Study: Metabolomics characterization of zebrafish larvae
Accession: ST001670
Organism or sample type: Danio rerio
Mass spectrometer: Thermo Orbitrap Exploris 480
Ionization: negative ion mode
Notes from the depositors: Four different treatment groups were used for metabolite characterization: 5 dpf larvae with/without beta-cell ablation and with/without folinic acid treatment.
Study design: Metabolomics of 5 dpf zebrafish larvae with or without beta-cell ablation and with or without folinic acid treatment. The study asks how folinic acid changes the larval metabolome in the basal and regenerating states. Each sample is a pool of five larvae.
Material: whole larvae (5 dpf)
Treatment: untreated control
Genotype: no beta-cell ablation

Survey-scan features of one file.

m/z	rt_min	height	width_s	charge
243.099	7.45	2.3e5	3	-
587.979	7.45	2.2e5	2	-
274.105	7.45	2.2e5	2	-
412.870	7.45	2.1e5	3	-
314.905	7.45	2.0e5	3	-
742.067	7.45	2.0e5	3	-
338.989	7.45	1.9e5	8	-
178.973	7.45	1.8e5	7	-
559.086	7.45	1.8e5	2	-
254.123	7.45	1.8e5	2	-
688.145	7.45	1.8e5	2	-
175.946	7.45	1.7e5	5	-
293.486	7.45	1.7e5	5	-
156.991	7.45	1.4e5	11	-
165.040	7.45	1.3e5	10	-
296.057	7.45	1.3e5	2	-
319.043	7.45	1.3e5	3	-
252.992	7.45	1.2e5	4	-
362.051	7.45	1.1e5	2	-
199.001	7.45	1.1e5	4	-
314.880	7.45	1.0e5	4	-
227.104	7.46	5.5e5	3	-
198.983	7.46	5.1e5	4	-
219.023	7.46	3.6e5	3	-
186.965	7.46	3.1e5	3	-
260.089	7.46	2.9e5	3	-
176.943	7.46	2.7e5	3	-
285.049	7.46	2.7e5	5	-
285.973	7.46	2.5e5	3	-
264.039	7.46	2.2e5	5	-
254.959	7.46	2.0e5	5	-
300.950	7.46	1.8e5	3	-
240.107	7.46	1.5e5	3	-
492.982	7.46	1.5e5	5	-
358.066	7.46	1.4e5	4	-
191.067	7.46	1.4e5	3	-
344.631	7.46	1.2e5	3	-
382.115	7.46	1.2e5	7	-
238.981	7.46	1.2e5	3	-
286.478	7.46	1.1e5	5	-
